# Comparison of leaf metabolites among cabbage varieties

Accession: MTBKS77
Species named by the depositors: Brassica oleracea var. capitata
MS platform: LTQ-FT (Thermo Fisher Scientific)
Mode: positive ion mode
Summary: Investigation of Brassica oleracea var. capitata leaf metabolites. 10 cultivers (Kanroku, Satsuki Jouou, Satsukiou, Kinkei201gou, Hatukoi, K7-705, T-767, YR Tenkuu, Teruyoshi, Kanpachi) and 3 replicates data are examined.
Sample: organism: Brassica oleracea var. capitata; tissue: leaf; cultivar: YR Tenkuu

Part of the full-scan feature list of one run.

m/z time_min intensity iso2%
1125.612 4.48 5.2e3 -
821.891 4.48 5.2e3 -
267.945 4.48 4.9e3 -
611.276 4.48 4.6e3 -
223.551 4.48 4.0e3 -
265.951 4.48 4.0e3 -
818.869 4.48 3.3e3 -
986.309 4.48 3.3e3 -
625.251 4.48 3.1e3 -
810.490 4.48 2.6e3 -
1218.471 4.48 2.6e3 -
821.363 4.48 2.3e3 -
1103.616 4.48 2.2e3 -
307.989 4.51 6.7e3 -
829.391 4.51 2.6e3 -
1119.653 4.51 2.3e3 -
310.007 4.54 2.7e3 -
1122.551 4.59 1.9e3 -
307.989 4.67 6.8e3 -
309.986 4.67 4.6e3 -
311.001 4.70 3.8e4 -
540.947 4.70 9.8e3 -
834.409 4.70 7.7e3 -
610.240 4.70 4.5e3 -
1218.459 4.70 3.9e3 -
1080.554 4.72 1.4e4 -
811.877 4.72 1.1e4 -
818.369 4.72 7.8e3 -
611.263 4.72 6.1e3 -
1234.554 4.72 3.8e3 -
609.202 4.72 2.5e3 -
658.268 4.72 2.4e3 -
1123.052 4.81 2.7e3 -
265.954 4.85 3.4e4 -
267.951 4.85 3.3e4 -
818.915 4.85 3.1e4 -
1080.888 4.85 1.7e4 -
819.417 4.85 1.3e4 -
311.988 4.85 1.3e4 -
1104.707 4.85 1.2e4 -
579.271 4.85 9.8e3 -
1116.057 4.85 9.6e3 -
269.948 4.85 9.5e3 -
626.279 4.85 8.4e3 -
818.397 4.85 7.3e3 -
378.025 4.85 7.0e3 -
810.978 4.85 5.4e3 -
310.994 4.85 5.1e3 -
1102.772 4.85 5.1e3 -
829.389 4.85 4.9e3 -
1103.645 4.85 3.9e3 -
611.276 4.85 3.5e3 -
1115.022 4.85 3.1e3 -
1102.561 4.85 2.7e3 -
821.891 4.85 2.6e3 -
540.612 4.88 2.6e4 -
1360.763 4.88 2.0e4 -
380.032 4.88 1.8e4 -
311.992 4.88 1.5e4 -
641.271 4.88 1.5e4 -
834.911 4.88 9.2e3 -
609.229 4.88 7.6e3 -
657.266 4.88 6.8e3 -
818.368 4.88 5.5e3 -
1126.048 4.88 5.2e3 -
235.173 4.88 3.4e3 -
236.175 4.88 2.9e3 -
308.977 4.88 2.9e3 -
834.393 4.88 2.7e3 -
309.010 4.88 2.1e3 -
1217.478 4.90 2.8e3 -
378.040 4.93 5.2e3 -
810.824 4.93 2.7e3 -
1118.653 4.93 2.7e3 -
376.046 4.93 1.8e3 -
1123.795 4.99 3.5e3 -
1118.766 5.02 2.7e3 -
1122.549 5.04 3.6e3 -
312.000 5.04 3.2e3 -
609.207 5.04 1.8e3 -
312.993 5.04 1.3e3 -
1124.721 5.09 1.3e4 -
269.948 5.09 6.4e3 -
309.986 5.09 5.4e3 -
1141.661 5.09 5.2e3 -
810.477 5.09 4.4e3 -
1126.617 5.09 1.7e3 -
811.845 5.12 1.5e3 -
821.361 5.15 1.8e3 -
380.039 5.15 1.4e3 -
1140.592 5.15 1.1e3 -
1103.619 5.17 2.0e3 -
378.040 5.23 4.6e3 -
309.986 5.23 4.5e3 -
642.275 5.23 3.1e3 -
235.187 5.26 1.4e3 -
378.028 5.37 3.8e3 -
611.277 5.37 3.3e3 -
818.868 5.37 1.6e3 -
1218.609 5.43 1.9e3 -
